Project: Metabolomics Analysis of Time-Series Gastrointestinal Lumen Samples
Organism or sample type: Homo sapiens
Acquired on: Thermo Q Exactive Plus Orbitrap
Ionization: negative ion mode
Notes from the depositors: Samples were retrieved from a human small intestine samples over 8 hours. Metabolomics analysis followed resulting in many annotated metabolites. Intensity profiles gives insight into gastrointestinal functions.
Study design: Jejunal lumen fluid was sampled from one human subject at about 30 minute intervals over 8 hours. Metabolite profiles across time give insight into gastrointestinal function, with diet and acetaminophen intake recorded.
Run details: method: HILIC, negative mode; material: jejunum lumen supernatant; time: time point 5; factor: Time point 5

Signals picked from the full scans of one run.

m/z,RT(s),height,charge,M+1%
107.036,84,5.8e5,-,-
74.288,84,3.5e5,-,-
159.101,84,2.7e5,-,-
259.027,84,2.6e5,-,-
151.052,84,2.4e5,-,-
191.055,84,2.4e5,-,-
196.060,84,1.6e5,-,-
166.049,84,1.6e5,-,-
133.990,84,1.5e5,-,-
115.038,84,1.4e5,-,-
145.922,84,1.2e5,-,-
111.007,84,7.3e5,-,-
133.012,84,6.6e5,-,-
61.000,84,6.0e5,-,-
187.940,84,5.8e5,-,-
101.932,84,5.2e5,1,7
100.986,84,5.1e5,-,-
513.178,84,4.1e5,-,-
149.047,84,4.0e5,-,-
383.006,84,3.8e5,-,-
323.167,84,3.6e5,-,-
61.001,84,3.6e5,-,-
204.024,84,3.1e5,-,-
157.049,84,3.0e5,-,-
154.997,84,3.0e5,-,-
205.013,84,2.9e5,-,-
185.008,84,2.7e5,-,-
164.034,84,2.4e5,1,11
103.758,84,2.4e5,-,-
249.980,84,2.3e5,-,-
79.956,84,2.0e5,-,-
265.147,84,1.8e5,-,-
232.930,84,1.8e5,-,-
365.139,84,1.7e5,-,-
278.983,84,1.6e5,-,-
336.988,84,1.6e5,-,-
535.307,84,1.5e5,-,-
163.038,84,1.3e5,-,-
117.927,84,1.2e5,-,-
229.936,84,1.1e5,-,-
103.760,84,1.1e5,-,-
61.126,84,1.1e5,-,-
134.023,84,1.0e5,-,-
408.051,84,9.5e4,-,-
127.038,84,9.1e4,-,-
99.007,84,8.7e5,-,-
137.023,84,7.0e5,-,-
283.136,84,6.5e5,-,-
127.973,84,5.5e5,-,-
310.162,84,4.6e5,-,-
309.152,84,2.7e5,-,-
191.018,84,2.0e5,-,-
277.997,84,2.0e5,-,-
98.937,84,1.9e5,-,-
60.543,84,1.8e5,-,-
102.930,84,1.5e5,-,-
237.109,84,1.5e5,-,-
155.872,84,1.2e5,-,-
183.065,84,1.2e5,-,-
510.996,85,8.4e5,-,-
278.152,85,6.4e5,-,-
506.041,85,5.3e5,1,28
85.028,85,5.2e5,-,-
403.032,85,4.5e5,1,19
562.103,85,4.1e5,1,21
409.058,85,4.1e5,-,-
370.095,85,3.7e5,-,-
416.191,85,3.7e5,-,-
489.015,85,3.5e5,-,-
347.024,85,3.5e5,-,-
547.068,85,3.1e5,-,-
300.920,85,2.9e5,-,-
71.012,85,2.6e5,-,-
280.149,85,2.3e5,-,-
395.006,85,2.3e5,-,-
287.001,85,2.0e5,-,-
258.024,85,1.7e5,-,-
369.027,85,1.6e5,-,-
116.919,85,1.5e5,-,-
83.012,85,1.4e5,-,-
207.028,85,1.3e5,-,-
359.941,85,1.2e5,-,-
270.991,85,1.1e5,-,-
457.152,85,1.1e5,-,-
99.007,85,7.4e5,-,-
320.991,85,4.6e5,1,14
89.023,85,4.1e5,-,-
369.172,85,3.1e5,-,-
239.017,85,2.3e5,-,-
221.901,85,1.9e5,-,-
164.958,85,1.3e5,-,-
147.028,85,1.1e5,-,-
73.028,85,9.4e4,-,-
134.893,86,3.2e5,-,-
333.027,86,2.0e5,-,-
84.007,86,1.7e5,-,-
96.958,86,1.7e5,-,-
195.028,86,1.7e5,-,-
185.044,86,9.6e4,-,-
136.890,86,9.2e4,-,-
152.985,86,1.3e5,-,-
113.059,87,4.7e5,1,7
92.926,87,9.5e4,-,-
100.959,87,4.8e5,-,-
131.070,87,1.2e5,-,-
304.996,87,1.1e5,-,-
201.112,88,7.7e5,1,10
160.934,88,1.4e5,-,-
257.818,88,1.1e5,-,-
264.136,88,1.1e5,-,-
250.939,88,9.0e4,-,-
220.975,88,1.5e5,-,-
439.068,88,1.5e5,1,23
113.023,88,1.2e5,-,-
564.083,88,1.2e5,1,23
179.033,88,1.2e5,-,-
260.006,88,1.1e5,-,-
255.821,88,1.1e5,-,-
196.009,88,1.0e5,-,-
143.033,88,1.3e5,-,-
393.063,89,5.8e5,1,20
236.006,89,4.7e5,-,-
289.019,89,2.4e5,-,-
153.867,89,1.8e5,-,-
483.013,89,1.7e5,-,-
163.038,89,1.4e5,-,-
179.881,89,1.4e5,-,-
155.864,89,1.0e5,-,-
309.968,89,8.9e5,-,-
233.102,89,4.5e5,-,-
165.018,89,4.1e5,1,10
79.956,89,3.5e5,-,-
258.007,89,3.0e5,-,-
291.017,89,2.7e5,-,-
107.036,89,2.4e5,-,-
125.095,89,1.8e5,-,-
427.177,89,1.8e5,-,-
121.028,89,1.6e5,-,-
297.999,89,1.6e5,-,-
79.954,89,9.4e4,-,-
311.964,89,9.2e4,-,-
429.048,90,6.2e5,1,18
138.054,90,3.8e5,-,-
188.985,90,3.0e5,-,-
181.990,90,1.9e5,-,-
85.028,90,8.2e5,-,-
299.102,90,6.2e5,-,-
84.950,90,5.6e5,-,-
115.075,90,4.0e5,-,-
260.022,90,4.0e5,-,-
431.038,90,3.8e5,-,-
159.065,90,3.3e5,-,-
520.057,90,3.2e5,-,-
457.025,90,3.0e5,-,-
499.308,90,2.8e5,-,-
112.998,90,2.2e5,-,-
125.023,90,1.6e5,-,-
548.088,90,1.5e5,-,-
62.752,90,1.5e5,-,-
124.039,90,1.2e5,-,-
218.995,90,1.1e5,-,-
72.991,90,9.0e5,-,-
413.162,90,8.1e5,-,-
207.011,90,6.9e5,-,-
115.002,90,4.4e5,-,-
154.997,90,2.1e5,-,-
111.007,90,2.0e5,-,-
124.990,90,1.7e5,-,-
369.027,91,6.1e5,-,-
142.997,91,3.1e5,-,-
112.986,91,2.6e5,-,-
259.045,91,2.1e5,-,-
71.012,91,1.8e5,-,-
133.012,91,1.6e5,-,-
314.012,91,1.3e5,-,-
141.018,91,1.3e5,-,-
343.211,91,9.8e4,-,-
281.138,91,8.5e5,1,20
251.040,91,3.2e5,-,-
515.303,91,2.7e5,1,38
343.057,91,2.7e5,-,-
471.240,91,2.6e5,-,-
197.806,91,1.8e5,-,-
87.007,91,1.7e5,-,-
195.809,91,1.4e5,-,-
383.043,91,1.1e5,-,-
419.133,91,1.0e5,-,-
172.096,92,5.6e5,-,-
144.029,92,4.9e5,1,7
267.027,92,4.7e5,1,18
84.007,92,4.5e5,1,3
241.011,92,4.1e5,1,7
153.018,92,3.4e5,-,-
207.050,92,2.6e5,-,-
191.018,92,1.7e5,-,-
197.021,92,1.7e5,-,-
127.038,92,1.4e5,-,-
231.050,92,1.2e5,-,-
213.039,92,1.1e5,-,-
143.033,92,1.1e5,-,-
132.866,92,7.3e5,-,-
248.921,92,1.2e5,-,-
162.837,92,1.2e5,-,-
91.002,93,8.8e5,-,-
145.013,93,7.4e5,1,6
115.002,93,5.0e5,1,4
231.030,93,2.3e5,-,-
245.029,93,2.0e5,-,-
199.027,93,1.5e5,-,-
160.840,93,1.4e5,-,-
480.295,93,1.2e5,1,38
164.034,93,9.9e4,1,18
116.927,93,4.4e5,-,-
204.050,93,2.8e5,1,9
133.013,93,2.2e5,-,-
240.027,93,1.8e5,1,11
281.042,93,1.5e5,1,15
103.002,93,1.1e5,-,-
119.945,93,9.7e4,-,-
295.021,94,1.6e5,-,-
221.901,94,1.4e5,-,-
184.060,94,4.5e5,1,10
113.023,94,1.6e5,-,-
65.013,95,2.3e5,-,-
160.934,95,2.1e5,-,-
140.984,95,1.1e5,-,-
359.097,95,1.7e5,1,17
400.050,95,1.0e5,1,17
226.995,96,2.8e5,1,7
200.055,96,1.0e5,-,-
116.927,96,5.6e5,-,-
101.023,96,3.4e5,1,5
111.007,96,2.6e5,1,7
73.028,96,1.4e5,-,-
127.075,96,1.3e5,1,9
117.054,96,9.1e4,-,-
101.932,96,3.0e5,-,-
89.023,97,4.4e5,-,-
157.049,97,2.8e5,1,10
144.922,97,8.0e5,-,-
142.997,97,3.0e5,-,-
373.032,97,5.1e5,1,15
383.060,97,2.9e5,1,16
92.926,97,1.9e5,-,-
117.054,98,2.9e5,1,6
85.028,98,2.0e5,-,-
94.923,98,1.3e5,-,-
251.990,99,1.6e5,1,11
216.014,99,1.3e5,-,-
129.029,99,1.1e5,-,-
173.008,100,5.3e5,1,8
142.997,100,5.1e5,1,6
65.013,100,2.5e5,-,-
112.986,100,9.9e4,-,-
210.981,100,9.6e4,-,-
192.980,100,3.5e5,1,6
208.984,100,3.0e5,-,-
97.064,100,1.2e5,-,-
239.030,100,2.8e5,1,10
244.003,100,1.9e5,2,22
99.043,101,2.6e5,-,-
143.033,101,1.9e5,-,-
173.080,101,5.1e5,1,9
71.012,102,2.3e5,-,-
83.023,102,1.2e5,-,-
84.008,102,1.7e5,-,-
145.049,102,1.3e5,-,-
100.002,103,1.5e5,-,-
297.999,103,1.2e5,-,-
461.031,104,1.4e5,-,-
134.893,104,2.8e5,-,-
506.089,104,2.8e5,1,24
483.013,104,1.9e5,1,23
137.023,104,1.8e5,-,-
101.932,104,3.1e5,1,6
287.970,104,2.3e5,1,10
208.975,104,2.1e5,1,4
100.002,104,2.0e5,-,-
72.991,105,3.7e5,-,-
165.018,105,3.3e5,-,-
84.950,105,3.1e5,-,-
281.042,105,1.5e5,1,11
186.112,105,1.3e5,1,12
87.007,105,1.1e5,-,-
89.023,105,6.2e5,-,-
143.033,106,6.4e5,1,7
125.023,106,2.1e5,1,8
141.029,106,1.6e5,-,-
139.005,106,1.3e5,-,-
85.028,106,6.2e5,1,5
165.018,106,5.8e5,-,-
229.034,106,5.4e5,1,12
265.011,106,4.4e5,1,12
133.013,106,4.2e5,1,5
99.007,106,2.9e5,-,-
121.028,106,1.7e5,-,-
113.023,106,1.0e5,-,-
207.050,107,3.7e5,1,9
65.013,107,2.7e5,-,-
184.060,107,2.6e5,1,10
187.040,107,1.5e5,-,-
101.932,107,2.7e5,-,-
134.893,107,1.5e5,-,-
305.032,107,1.0e5,1,12
115.002,108,3.4e5,-,-
82.953,108,2.9e5,-,-
515.190,108,1.0e5,1,32
299.102,108,5.2e5,1,18
235.996,108,3.0e5,1,9
200.018,108,1.3e5,1,15
116.927,108,4.3e5,-,-
159.065,109,7.5e5,1,8
137.034,110,6.3e5,-,-
103.038,110,3.2e5,1,4
137.023,110,1.4e5,-,-
140.984,110,1.1e5,-,-
94.923,110,1.0e5,-,-
92.926,110,1.5e5,-,-
432.310,111,1.4e5,1,36
116.927,111,4.5e5,-,-
65.013,111,2.4e5,1,4
215.055,111,1.7e5,1,12
93.044,111,1.6e5,-,-
101.932,112,2.9e5,-,-
65.013,112,2.0e5,-,-
93.044,112,1.8e5,-,-
127.002,112,1.2e5,-,-
189.039,112,1.2e5,-,-
144.922,112,6.7e5,-,-
184.060,113,2.1e5,1,9
89.023,113,7.7e5,1,4
267.027,113,1.5e5,1,11
273.006,114,7.3e5,1,11
75.007,114,2.3e5,-,-
172.096,114,1.7e5,1,9
171.011,114,3.0e5,1,10
115.002,114,2.9e5,-,-
281.138,114,9.8e4,1,18
227.996,115,3.7e5,1,8
108.934,115,1.2e5,-,-
87.007,115,1.2e5,-,-
207.050,115,2.6e5,1,10
359.097,115,1.4e5,-,-
98.905,116,5.8e5,-,-
232.763,116,3.8e5,-,-
108.934,116,3.5e5,-,-
234.760,116,2.7e5,-,-
230.765,116,2.6e5,-,-
100.903,116,2.0e5,-,-
138.858,116,1.8e5,-,-
110.932,116,1.6e5,-,-
223.797,116,1.5e5,-,-
123.900,116,1.3e5,-,-
221.799,116,1.1e5,-,-
236.758,116,1.0e5,-,-
100.902,116,9.2e4,-,-
64.944,117,1.6e5,-,-
175.060,117,9.3e4,-,-
194.854,117,9.0e4,-,-
171.830,117,8.5e5,-,-
75.007,117,2.8e5,-,-
209.067,117,2.2e5,1,9
173.827,117,2.1e5,-,-
195.065,117,1.7e5,1,14
173.044,117,1.3e5,-,-
219.050,117,8.3e5,1,8
209.021,117,1.7e5,-,-
162.047,118,9.9e4,1,19
165.054,118,2.3e5,1,13
65.013,119,2.9e5,1,2
363.107,119,3.1e5,1,20
147.028,119,2.4e5,-,-
137.023,119,1.3e5,-,-
144.922,120,7.5e5,-,-
75.007,120,4.0e5,-,-
196.024,120,2.8e5,1,9
92.926,120,1.5e5,-,-
213.016,120,1.4e5,-,-
94.923,120,1.1e5,-,-
116.927,121,4.4e5,-,-
223.035,121,1.2e5,1,14
421.206,121,9.4e4,1,23
271.165,121,4.3e5,1,14
261.136,121,1.4e5,1,15
115.002,122,8.3e5,-,-
237.060,122,2.5e5,-,-
227.031,122,2.2e5,1,12
127.002,122,1.4e5,-,-
221.901,122,1.2e5,-,-
229.034,122,8.9e4,-,-
111.007,122,1.2e5,-,-
110.974,123,1.7e5,-,-
83.012,123,1.4e5,-,-
129.018,123,6.7e5,-,-
191.055,123,3.0e5,-,-
258.019,123,1.9e5,2,25
92.926,123,1.4e5,-,-
373.032,123,1.1e5,-,-
340.102,124,8.2e5,1,17
330.074,124,5.0e5,1,16
